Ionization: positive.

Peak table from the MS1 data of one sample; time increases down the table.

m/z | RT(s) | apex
573.387 | 814 | 4.5e1
614.421 | 814 | 4.0e1
407.243 | 814 | 3.7e1
632.408 | 814 | 3.7e1
381.245 | 814 | 3.4e1
675.407 | 814 | 1.4e2
731.376 | 814 | 7.3e1
383.256 | 814 | 5.8e1
793.464 | 814 | 4.1e1
524.371 | 814 | 3.9e1
634.413 | 815 | 7.6e1
797.347 | 815 | 6.0e1
816.413 | 815 | 5.3e1
750.343 | 815 | 4.2e1
112.517 | 815 | 3.4e1
895.270 | 815 | 8.0e1
618.420 | 815 | 6.8e1
686.291 | 815 | 6.1e1
685.285 | 815 | 5.0e1
863.483 | 815 | 4.1e1
900.540 | 815 | 3.8e1
633.415 | 816 | 1.3e2
710.444 | 816 | 1.1e2
862.498 | 816 | 9.4e1
857.538 | 816 | 7.8e1
787.487 | 816 | 7.6e1
581.401 | 816 | 5.9e1
845.506 | 816 | 5.6e1
751.334 | 816 | 5.1e1
447.270 | 816 | 4.9e1
769.495 | 816 | 4.8e1
670.291 | 816 | 4.8e1
651.423 | 816 | 4.5e1
753.300 | 816 | 4.3e1
707.299 | 816 | 4.3e1
691.289 | 816 | 4.1e1
524.365 | 816 | 3.4e1
443.221 | 816 | 5.2e1
307.221 | 816 | 4.2e1
799.329 | 816 | 3.9e1
545.377 | 816 | 3.8e1
777.428 | 816 | 3.4e1
724.457 | 817 | 9.1e1
649.397 | 817 | 6.9e1
676.405 | 817 | 6.0e1
609.279 | 817 | 5.9e1
738.473 | 817 | 5.0e1
699.422 | 817 | 4.4e1
771.502 | 817 | 3.4e1
856.543 | 817 | 1.3e2
375.666 | 817 | 1.2e2
543.372 | 817 | 7.1e1
796.362 | 817 | 5.6e1
722.870 | 817 | 3.7e1
721.370 | 818 | 1.3e2
710.453 | 818 | 1.0e2
515.359 | 818 | 8.5e1
431.204 | 818 | 4.2e1
794.421 | 818 | 4.1e1
777.419 | 818 | 3.3e1
606.250 | 818 | 8.0e1
788.346 | 818 | 6.5e1
471.705 | 818 | 5.7e1
769.480 | 818 | 4.9e1
609.454 | 818 | 4.4e1
751.349 | 818 | 4.3e1
186.981 | 818 | 4.3e1
884.559 | 818 | 4.0e1
626.454 | 818 | 3.6e1
142.992 | 818 | 3.5e1
817.414 | 819 | 6.3e1
641.439 | 819 | 5.3e1
527.373 | 819 | 5.3e1
685.275 | 819 | 4.5e1
597.413 | 819 | 4.5e1
283.065 | 819 | 4.3e1
622.278 | 819 | 4.0e1
858.541 | 819 | 3.8e1
689.431 | 819 | 3.7e1
787.305 | 819 | 3.3e1
613.401 | 819 | 7.0e1
785.467 | 819 | 5.2e1
863.493 | 819 | 5.0e1
703.445 | 819 | 4.6e1
609.442 | 819 | 4.1e1
595.391 | 819 | 3.9e1
859.460 | 819 | 3.3e1
770.474 | 819 | 3.3e1
776.413 | 819 | 3.3e1
645.442 | 820 | 7.4e1
641.278 | 820 | 4.9e1
788.501 | 820 | 4.1e1
645.433 | 820 | 7.6e1
623.280 | 820 | 5.9e1
672.286 | 820 | 5.8e1
659.456 | 820 | 4.3e1
719.289 | 820 | 4.3e1
846.502 | 820 | 3.6e1
223.986 | 820 | 3.4e1
281.179 | 821 | 3.8e1
786.446 | 821 | 5.7e1
138.979 | 822 | 7.9e1
243.883 | 822 | 1.3e2
703.282 | 822 | 7.2e1
280.262 | 823 | 4.4e1
638.281 | 824 | 7.6e1
688.288 | 824 | 4.8e1
637.260 | 824 | 5.4e1
641.282 | 824 | 4.1e1
686.289 | 824 | 3.9e1
638.272 | 825 | 8.0e1
717.411 | 825 | 6.5e1
669.274 | 825 | 6.0e1
377.168 | 825 | 3.7e1
281.064 | 826 | 9.2e1
658.296 | 826 | 5.5e1
897.260 | 826 | 3.8e1
186.981 | 826 | 3.8e1
691.420 | 826 | 3.5e1
710.446 | 826 | 8.9e1
771.505 | 826 | 4.0e1
640.286 | 827 | 8.9e1
470.282 | 827 | 7.7e1
670.286 | 827 | 5.9e1
721.869 | 827 | 5.0e1
635.253 | 827 | 4.7e1
796.355 | 827 | 4.2e1
777.407 | 827 | 3.5e1
694.424 | 827 | 7.8e1
788.353 | 827 | 6.1e1
641.446 | 827 | 4.8e1
699.423 | 827 | 4.6e1
704.291 | 827 | 4.3e1
751.326 | 827 | 4.3e1
377.162 | 827 | 3.7e1
799.327 | 827 | 3.4e1
787.490 | 828 | 7.3e1
785.474 | 828 | 6.9e1
845.497 | 828 | 5.2e1
609.445 | 828 | 4.4e1
607.425 | 828 | 4.2e1
771.490 | 828 | 4.1e1
674.295 | 828 | 4.0e1
796.342 | 828 | 3.5e1
749.346 | 828 | 7.7e1
635.420 | 828 | 6.3e1
543.365 | 828 | 6.1e1
573.389 | 828 | 6.0e1
291.194 | 828 | 4.5e1
407.246 | 828 | 3.7e1
743.353 | 828 | 3.4e1
625.447 | 829 | 9.2e1
753.283 | 829 | 4.8e1
622.281 | 829 | 4.6e1
859.469 | 829 | 4.0e1
343.223 | 829 | 3.4e1
631.399 | 829 | 8.0e1
145.955 | 829 | 5.9e1
632.409 | 829 | 5.8e1
786.478 | 829 | 3.9e1
613.389 | 829 | 3.5e1
317.212 | 830 | 7.3e1
575.402 | 830 | 5.7e1
731.388 | 830 | 3.8e1
581.406 | 830 | 1.0e2
707.303 | 830 | 3.9e1
672.430 | 830 | 3.5e1
796.529 | 830 | 3.4e1
343.219 | 830 | 3.4e1
399.255 | 831 | 5.5e1
558.382 | 831 | 4.5e1
280.265 | 831 | 5.1e1
382.247 | 831 | 4.9e1
650.410 | 831 | 4.4e1
635.242 | 831 | 3.7e1
694.431 | 831 | 3.4e1
399.248 | 832 | 5.4e1
754.477 | 832 | 6.0e1
140.998 | 832 | 4.0e1
650.421 | 832 | 4.0e1
299.195 | 832 | 3.3e1
397.180 | 833 | 5.7e1
181.121 | 833 | 4.5e1
381.244 | 833 | 4.5e1
461.319 | 833 | 7.1e1
760.430 | 833 | 4.6e1
280.262 | 833 | 4.2e1
243.884 | 834 | 9.6e1
688.289 | 834 | 4.2e1
705.282 | 834 | 3.5e1
690.292 | 834 | 3.4e1
557.382 | 834 | 1.1e2
631.406 | 835 | 6.4e1
392.272 | 835 | 5.5e1
393.270 | 835 | 3.9e1
703.295 | 836 | 8.4e1
744.462 | 836 | 3.8e1
575.396 | 836 | 8.7e1
147.936 | 836 | 8.0e1
653.282 | 837 | 7.2e1
